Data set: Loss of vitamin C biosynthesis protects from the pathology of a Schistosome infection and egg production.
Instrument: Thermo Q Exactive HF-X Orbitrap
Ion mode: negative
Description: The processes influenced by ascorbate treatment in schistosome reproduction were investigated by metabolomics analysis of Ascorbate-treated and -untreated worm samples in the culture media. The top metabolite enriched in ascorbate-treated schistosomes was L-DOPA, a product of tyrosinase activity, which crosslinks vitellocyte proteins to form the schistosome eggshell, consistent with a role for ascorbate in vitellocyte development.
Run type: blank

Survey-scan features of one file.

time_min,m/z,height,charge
2.57,99.926,1.7e5,-
2.57,183.013,1.5e5,-
2.57,313.079,1.3e5,-
2.57,148.950,1.0e5,-
2.57,99.047,9.8e4,-
2.57,142.924,8.4e4,-
2.59,309.171,1.0e6,1
2.59,88.004,3.8e5,-
2.59,112.999,3.2e5,-
2.59,307.065,2.7e5,-
2.59,99.011,1.9e5,-
2.59,115.921,1.5e5,-
2.59,441.224,1.0e5,-
2.61,229.181,2.5e5,-
2.61,504.178,1.7e5,-
2.61,162.866,1.5e5,-
2.61,266.151,1.4e5,-
2.61,109.041,1.0e5,-
2.63,158.871,8.1e5,-
2.63,155.038,1.2e5,-
2.63,150.002,7.5e4,-
2.64,103.957,7.5e5,-
2.64,203.869,4.1e5,-
2.64,259.109,3.8e5,-
2.64,132.929,3.4e5,-
2.64,153.900,2.3e5,-
2.64,211.095,2.0e5,-
2.64,182.905,1.7e5,-
2.64,187.061,1.3e5,-
2.64,125.902,1.1e5,-
2.66,125.899,8.2e5,-
2.66,127.897,5.2e5,-
2.66,205.867,3.8e5,-
2.66,160.868,3.2e5,-
2.66,239.140,2.4e5,-
2.66,115.933,2.2e5,-
2.66,265.181,1.2e5,-
2.68,175.948,1.7e6,-
2.68,125.900,1.4e6,-
2.68,312.172,1.1e6,-
2.68,273.127,9.4e5,2
2.68,115.940,6.9e5,-
2.68,255.158,5.8e5,-
2.68,151.904,5.4e5,-
2.68,283.177,3.6e5,-
2.68,285.207,3.2e5,-
2.68,209.916,3.0e5,-
2.68,105.955,2.4e5,-
2.68,342.135,2.1e5,-
2.68,214.833,2.1e5,-
2.68,90.010,1.9e5,-
2.68,134.866,9.1e4,-
2.70,149.945,1.2e6,-
2.70,208.958,8.9e5,-
2.70,196.025,7.1e5,-
2.70,79.957,6.0e5,-
2.70,241.145,4.5e5,-
2.70,215.129,3.8e5,-
2.70,251.979,3.4e5,-
2.70,127.015,2.4e5,-
2.72,238.109,1.7e6,-
2.72,227.129,1.5e6,-
2.72,213.964,1.5e6,-
2.72,221.082,1.2e6,-
2.72,177.092,1.2e6,-
2.72,115.999,1.0e6,-
2.72,319.096,9.9e5,-
2.72,215.165,9.5e5,-
2.72,279.233,8.7e5,-
2.72,179.071,8.2e5,-
2.72,130.931,7.3e5,-
2.72,249.981,7.1e5,-
2.72,217.014,6.7e5,-
2.72,261.125,5.2e5,-
2.72,188.986,5.2e5,-
2.72,209.095,4.6e5,-
2.72,308.187,4.5e5,-
2.72,473.125,4.0e5,-
2.72,239.093,3.8e5,-
2.72,539.358,3.8e5,-
2.72,136.969,3.7e5,-
2.72,266.161,3.7e5,-
2.72,144.992,2.9e5,-
2.72,114.020,2.8e5,-
2.74,208.098,1.8e6,-
2.74,215.093,1.8e6,-
2.74,79.958,1.7e6,-
2.74,327.181,1.6e6,1
2.74,169.087,1.5e6,-
2.74,95.025,1.5e6,-
2.74,213.054,1.4e6,-
2.74,167.071,1.4e6,-
2.74,199.007,1.4e6,-
2.74,151.040,1.3e6,-
2.74,201.113,1.3e6,-
2.74,154.087,1.3e6,-
2.74,96.960,1.2e6,-
2.74,155.071,1.1e6,-
2.74,183.103,1.0e6,-
2.74,181.992,9.4e5,-
2.74,199.134,9.4e5,-
2.74,201.150,9.2e5,-
2.74,153.092,9.1e5,-
2.74,213.113,8.9e5,-
2.74,498.289,8.6e5,-
2.74,237.113,8.1e5,-
2.74,332.174,7.9e5,2
2.74,225.077,7.6e5,-
2.74,163.061,7.5e5,-
2.74,209.082,7.2e5,-
2.74,229.145,6.2e5,-
2.74,136.970,6.0e5,-
2.74,225.113,6.0e5,-
2.74,197.049,5.8e5,-
2.74,240.970,5.7e5,-
2.74,229.108,5.6e5,-
2.74,325.166,5.6e5,-
2.74,117.034,5.6e5,-
2.74,191.056,5.4e5,-
2.74,268.192,5.1e5,-
2.74,241.108,4.9e5,-
2.74,211.098,4.9e5,-
2.74,189.113,4.9e5,-
2.74,270.208,4.8e5,-
2.74,177.056,4.8e5,-
2.74,183.066,4.7e5,-
2.74,217.108,4.7e5,-
2.74,181.087,4.6e5,-
2.74,257.140,4.4e5,-
2.74,287.223,4.4e5,-
2.74,225.391,4.2e5,-
2.74,225.150,4.0e5,-
2.74,141.056,3.9e5,-
2.74,133.992,3.6e5,-
2.74,175.098,3.4e5,-
2.74,111.045,2.8e5,-
2.74,197.118,2.8e5,-
2.74,141.019,2.7e5,-
2.74,243.124,2.6e5,-
2.76,173.082,1.7e6,-
2.76,159.066,1.7e6,-
2.76,140.952,1.7e6,-
2.76,249.078,1.7e6,2
2.76,480.309,1.6e6,-
2.76,187.134,1.6e6,-
2.76,179.035,1.5e6,-
2.76,241.072,1.3e6,2
2.76,172.062,1.3e6,-
2.76,580.362,1.3e6,-
2.76,93.035,1.2e6,-
2.76,508.340,1.1e6,1
2.76,419.171,1.1e6,-
2.76,199.061,1.1e6,-
2.76,161.061,1.1e6,-
2.76,656.393,9.9e5,-
2.76,194.082,9.6e5,-
2.76,203.129,9.2e5,-
2.76,237.125,9.2e5,-
2.76,240.161,9.0e5,-
2.76,289.085,8.7e5,-
2.76,197.082,8.3e5,-
2.76,227.093,7.6e5,-
2.76,506.325,7.0e5,-
2.76,110.025,6.9e5,-
2.76,269.103,6.7e5,-
2.76,180.981,6.4e5,-
2.76,125.061,6.0e5,-
2.76,213.077,5.1e5,-
2.76,201.077,4.9e5,-
2.76,183.033,4.3e5,-
2.76,211.028,4.3e5,-
2.76,366.081,4.2e5,-
2.76,217.072,4.2e5,-
2.76,191.071,4.1e5,-
2.76,242.967,3.5e5,-
2.76,260.096,3.5e5,-
2.76,437.267,3.1e5,-
2.76,326.197,3.1e5,-
2.76,175.061,2.9e5,-
2.76,189.077,2.8e5,-
2.76,169.050,2.2e5,-
2.76,300.492,2.1e5,-
2.76,77.824,2.0e5,-
2.78,299.114,1.7e6,-
2.78,658.410,1.3e6,-
2.78,91.055,8.9e5,-
2.78,309.054,8.2e5,-
2.78,157.051,6.6e5,-
2.78,173.045,6.0e5,-
2.78,97.066,4.8e5,-
2.78,189.040,4.7e5,-
2.78,125.036,4.6e5,-
2.78,197.063,4.5e5,-
2.78,386.146,4.3e5,-
2.78,264.158,4.0e5,-
2.78,307.112,3.3e5,-
2.78,497.167,3.2e5,-
2.78,77.870,1.5e5,-
2.80,253.015,8.7e5,-
2.80,225.393,3.9e5,-
2.80,154.051,3.7e5,-
2.80,72.993,3.4e5,-
2.80,241.083,2.4e5,-
2.80,244.986,2.0e5,-
2.82,156.998,4.6e5,-
2.82,138.019,2.0e5,-
2.82,134.047,1.8e5,-
2.82,121.004,1.6e5,-
2.83,175.038,8.2e5,-
2.83,96.977,6.9e5,-
2.83,135.036,6.2e5,-
2.83,147.066,5.8e5,-
2.83,94.998,4.0e5,-
2.83,111.009,3.8e5,-
2.83,94.982,3.7e5,-
2.83,156.005,3.6e5,-
2.83,100.012,3.4e5,-
2.83,299.027,3.4e5,-
2.83,203.093,3.1e5,-
2.83,122.023,2.8e5,-
2.83,184.938,2.3e5,-
2.83,155.021,1.8e5,-
2.83,347.137,1.8e5,-
2.83,172.929,1.0e5,-
2.85,115.040,1.8e6,-
2.85,179.092,6.8e5,-
2.85,198.054,5.0e5,-
2.85,119.071,4.8e5,-
2.85,109.942,3.3e5,-
2.85,227.023,3.0e5,-
2.85,194.939,2.2e5,-
2.85,141.938,2.1e5,-
2.85,96.985,1.8e5,-
2.85,146.025,1.7e5,-
2.85,244.906,1.7e5,-
2.85,365.267,1.6e5,-
2.85,272.098,1.6e5,-
2.87,102.056,2.1e5,-
2.87,196.900,1.3e5,-
2.87,220.945,1.2e5,-
2.89,225.008,2.0e5,-
2.89,138.941,1.8e5,-
2.89,228.932,1.4e5,-
2.89,132.075,1.3e5,-
2.89,235.001,1.2e5,-
2.91,249.136,2.8e5,-
2.91,87.060,2.0e5,-
2.91,111.937,1.5e5,-
2.91,254.907,1.1e5,-
2.93,135.042,1.4e6,-
2.93,134.973,5.1e5,-
2.93,220.887,2.1e5,-
2.93,157.006,1.8e5,-
2.93,109.041,1.6e5,-
2.93,165.041,1.6e5,-
2.93,78.967,1.3e5,-
2.95,206.047,1.5e5,-
2.95,151.061,1.1e5,-
2.95,330.993,1.0e5,-
2.95,504.167,1.0e5,-
2.95,77.881,8.7e4,-
2.97,135.035,4.9e5,-
2.97,169.098,4.4e5,-
2.97,94.964,3.4e5,-
2.97,255.158,2.4e5,-
2.97,140.986,1.8e5,-
2.97,130.051,1.5e5,-
2.97,121.026,1.1e5,-
2.97,373.045,1.0e5,-
2.99,135.073,1.1e6,-
2.99,87.030,1.5e5,-
2.99,154.966,1.4e5,-
2.99,307.065,1.2e5,-
3.01,257.041,2.7e5,-
3.01,169.017,2.4e5,-
3.01,342.123,1.6e5,-
3.01,136.045,1.4e5,-
3.01,391.286,1.3e5,-
3.01,310.057,1.3e5,-
3.01,160.911,1.2e5,-
3.01,225.186,7.9e4,-
3.02,305.044,1.6e5,-
3.02,126.031,1.3e5,-
3.02,72.009,9.2e4,-
3.04,287.090,3.0e5,-
3.04,228.205,1.7e5,-
3.04,197.155,1.5e5,-
3.04,152.939,1.3e5,-
3.04,283.257,1.1e5,-
3.06,346.133,1.3e6,-
3.06,233.022,8.1e5,-
3.06,215.982,7.4e5,-
3.06,152.986,7.2e5,-
3.06,96.970,5.5e5,-
3.06,196.065,4.4e5,-
3.06,459.327,2.5e5,-
3.06,187.109,1.7e5,-
3.06,210.914,1.6e5,-
3.06,213.150,1.6e5,-
3.06,178.963,1.4e5,-
3.06,317.251,1.3e5,-
3.06,126.020,1.3e5,-
3.06,129.083,1.2e5,-
3.06,101.080,1.1e5,-
3.06,218.103,1.1e5,-
3.06,176.041,9.3e4,-
3.08,136.991,3.3e5,-
3.08,324.089,1.8e5,-
3.08,142.051,1.7e5,-
3.08,170.082,1.6e5,-
3.08,309.011,1.4e5,-
3.08,428.136,1.2e5,-
3.08,292.892,1.1e5,-
3.08,248.085,1.1e5,-
3.08,367.358,1.0e5,-
3.08,116.043,9.7e4,-
3.10,135.042,1.8e6,-
3.10,167.058,3.5e5,-
3.10,169.017,1.7e5,-
3.10,101.042,1.2e5,-
3.12,188.940,2.2e5,-
3.12,441.299,2.1e5,-
3.12,183.103,1.3e5,-
3.12,244.986,1.3e5,-
3.12,123.034,1.0e5,-
3.12,151.903,9.8e4,-
3.14,95.980,1.0e6,-
3.14,289.070,5.7e5,-
3.14,156.998,4.9e5,-
3.14,279.064,3.7e5,-
3.14,168.050,3.2e5,-
3.14,130.957,2.7e5,-
3.14,333.072,2.2e5,-
3.14,156.955,2.2e5,-
3.14,255.310,1.7e5,-
3.14,241.120,1.6e5,-
3.14,275.090,1.6e5,-
3.14,136.942,1.5e5,-
3.14,77.970,1.5e5,-
3.14,165.041,1.3e5,-
3.14,300.493,1.2e5,-
3.14,233.155,1.0e5,-
3.14,283.177,1.0e5,-
3.14,112.004,8.5e4,-
3.16,170.997,2.7e5,-
3.16,94.998,2.5e5,-
3.16,299.051,2.4e5,-
3.16,121.005,2.3e5,-
3.16,255.158,2.2e5,-
3.16,138.944,1.9e5,-
3.16,89.026,1.9e5,-
3.16,313.165,1.7e5,-
3.16,240.161,1.7e5,-
3.16,129.028,1.5e5,-
3.16,204.904,1.3e5,-
3.16,235.001,1.2e5,-
3.16,142.996,9.5e4,-
3.16,105.960,8.3e4,-
3.18,225.392,2.9e5,-
3.18,375.083,1.6e5,-
3.18,213.964,1.5e5,-
3.18,78.967,1.2e5,-
3.20,242.985,1.3e5,-
3.20,98.991,1.1e5,-
3.20,183.013,9.5e4,-
3.21,111.020,1.4e6,-
3.21,232.925,5.7e5,-
3.21,142.026,5.1e5,-
3.21,352.926,3.8e5,-
3.21,120.996,2.8e5,-
3.21,298.943,2.6e5,-
3.21,87.030,1.7e5,-
3.21,201.024,1.4e5,-
3.21,473.008,1.3e5,-
3.21,136.349,1.2e5,-
3.21,511.083,1.2e5,-
3.21,135.459,1.2e5,-
3.21,77.824,1.1e5,-
3.21,127.002,1.1e5,-
3.21,133.759,1.1e5,-
3.21,149.027,1.0e5,-
3.21,229.012,1.0e5,-
3.21,130.993,8.9e4,-
3.23,135.042,1.4e6,-
3.23,135.015,1.4e6,-
3.23,353.035,2.9e5,-
3.23,219.028,2.7e5,-
3.23,214.145,1.9e5,-
3.23,194.989,1.5e5,-
3.23,151.038,1.3e5,-
3.23,201.026,1.3e5,-
3.23,156.944,8.6e4,-
3.25,353.173,3.7e5,1
3.25,255.159,1.8e5,-
3.25,121.026,1.7e5,-
3.25,258.921,1.2e5,-
3.25,200.174,7.1e4,-
3.25,131.007,6.6e4,-
3.27,167.020,3.8e5,-
3.27,132.038,2.7e5,-
